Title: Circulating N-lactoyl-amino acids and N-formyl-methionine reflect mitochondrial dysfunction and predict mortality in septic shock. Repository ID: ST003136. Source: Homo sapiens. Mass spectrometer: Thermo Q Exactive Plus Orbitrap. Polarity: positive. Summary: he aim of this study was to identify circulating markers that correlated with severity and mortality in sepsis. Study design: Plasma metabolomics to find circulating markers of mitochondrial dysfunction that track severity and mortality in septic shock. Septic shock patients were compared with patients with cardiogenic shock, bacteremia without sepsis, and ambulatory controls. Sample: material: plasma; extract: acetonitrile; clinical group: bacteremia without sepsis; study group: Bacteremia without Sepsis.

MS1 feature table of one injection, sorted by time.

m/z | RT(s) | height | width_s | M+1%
504.309 | 145 | 2.9e5 | 21 | 36
516.306 | 145 | 2.6e5 | 12 | 35
524.275 | 145 | 2.3e5 | 12 | 34
388.306 | 145 | 2.2e5 | 29 | 25
251.077 | 145 | 1.8e5 | 9 | -
548.275 | 145 | 1.5e5 | 11 | 44
145.061 | 145 | 1.5e5 | 10 | -
452.277 | 145 | 1.4e5 | 23 | -
194.081 | 145 | 1.4e5 | 12 | -
112.051 | 145 | 1.4e5 | 9 | -
137.046 | 145 | 1.2e5 | 9 | -
371.138 | 145 | 1.0e5 | 6 | -
490.291 | 145 | 1.0e5 | 12 | -
540.305 | 145 | 7.6e4 | 12 | -
326.232 | 145 | 7.1e4 | 27 | -
292.025 | 145 | 6.2e4 | 21 | -
148.097 | 145 | 5.5e4 | 10 | -
500.087 | 145 | 5.2e4 | 18 | -
828.383 | 145 | 5.1e4 | 7 | -
87.055 | 145 | 4.8e4 | 56 | -
115.087 | 145 | 4.7e4 | 14 | -
486.197 | 145 | 4.7e4 | 15 | -
134.081 | 145 | 4.5e4 | 9 | -
252.149 | 146 | 5.5e5 | 14 | 18
333.051 | 146 | 3.3e5 | 9 | 10
129.066 | 146 | 2.7e5 | 9 | -
335.067 | 146 | 2.1e5 | 11 | 11
104.992 | 146 | 1.6e5 | 19 | -
274.184 | 146 | 1.6e5 | 23 | -
95.024 | 146 | 1.3e5 | 9 | -
275.070 | 146 | 1.0e5 | 15 | -
157.097 | 146 | 8.4e4 | 10 | -
350.230 | 146 | 6.4e4 | 19 | -
349.025 | 146 | 5.6e4 | 10 | -
235.173 | 146 | 5.3e4 | 10 | -
168.077 | 146 | 4.9e4 | 11 | -
145.097 | 148 | 5.6e5 | 10 | 6
500.276 | 148 | 3.8e5 | 16 | 26
109.032 | 148 | 2.6e5 | 5 | -
455.296 | 148 | 1.6e5 | 27 | -
128.071 | 148 | 1.5e5 | 11 | -
155.118 | 148 | 7.1e4 | 9 | -
477.280 | 148 | 5.4e4 | 16 | -
167.079 | 149 | 1.1e6 | 5 | -
273.059 | 149 | 6.4e4 | 11 | -
203.150 | 149 | 4.8e4 | 9 | -
172.040 | 151 | 3.6e5 | 6 | -
184.108 | 151 | 2.5e5 | 22 | -
476.277 | 151 | 1.9e5 | 27 | -
314.214 | 151 | 1.1e5 | 26 | -
183.053 | 151 | 9.9e4 | 10 | -
522.257 | 151 | 7.7e4 | 12 | -
382.259 | 151 | 7.1e4 | 42 | -
516.249 | 151 | 6.4e4 | 10 | -
158.093 | 155 | 4.9e5 | 11 | 7
288.119 | 155 | 6.2e4 | 12 | -
336.217 | 156 | 8.3e5 | 21 | 21
102.066 | 156 | 6.5e5 | 12 | 4
326.196 | 156 | 8.1e4 | 24 | -
122.069 | 156 | 7.2e4 | 10 | -
140.068 | 156 | 6.9e4 | 20 | -
533.325 | 156 | 6.8e4 | 32 | -
879.741 | 156 | 5.5e4 | 26 | 62
111.020 | 156 | 5.3e4 | 11 | -
881.756 | 156 | 4.5e4 | 31 | 58
86.060 | 158 | 1.0e6 | 20 | 4
127.087 | 158 | 3.4e5 | 10 | 7
356.243 | 158 | 3.3e5 | 41 | 23
450.321 | 158 | 2.4e5 | 37 | 29
188.014 | 158 | 2.1e5 | 10 | -
140.082 | 158 | 1.6e5 | 11 | -
330.227 | 158 | 1.5e5 | 25 | 21
234.043 | 158 | 9.4e4 | 14 | -
168.102 | 158 | 7.8e4 | 21 | -
90.037 | 158 | 7.6e4 | 14 | -
433.314 | 158 | 5.3e4 | 39 | -
108.042 | 158 | 4.9e4 | 9 | -
314.007 | 158 | 4.6e4 | 14 | -
150.058 | 159 | 8.3e5 | 14 | -
167.093 | 159 | 6.4e5 | 5 | 10
199.083 | 159 | 1.6e5 | 12 | -
221.065 | 159 | 9.4e4 | 12 | -
321.091 | 159 | 5.8e4 | 9 | -
291.252 | 159 | 5.8e4 | 11 | -
211.119 | 160 | 1.3e5 | 12 | -
113.071 | 160 | 7.2e4 | 17 | -
132.048 | 160 | 6.2e4 | 11 | -
318.170 | 161 | 5.5e5 | 11 | 18
208.094 | 161 | 2.8e5 | 14 | 11
201.123 | 161 | 9.1e4 | 16 | -
144.928 | 161 | 8.8e4 | 19 | -
208.111 | 161 | 8.7e4 | 10 | -
249.121 | 161 | 7.7e4 | 16 | -
180.088 | 161 | 7.2e4 | 11 | -
98.060 | 161 | 6.7e4 | 15 | -
224.068 | 161 | 4.5e4 | 19 | -
128.954 | 163 | 1.9e5 | 34 | -
432.311 | 163 | 1.7e5 | 37 | -
267.078 | 164 | 2.0e5 | 12 | 12
142.061 | 165 | 3.5e5 | 12 | 5
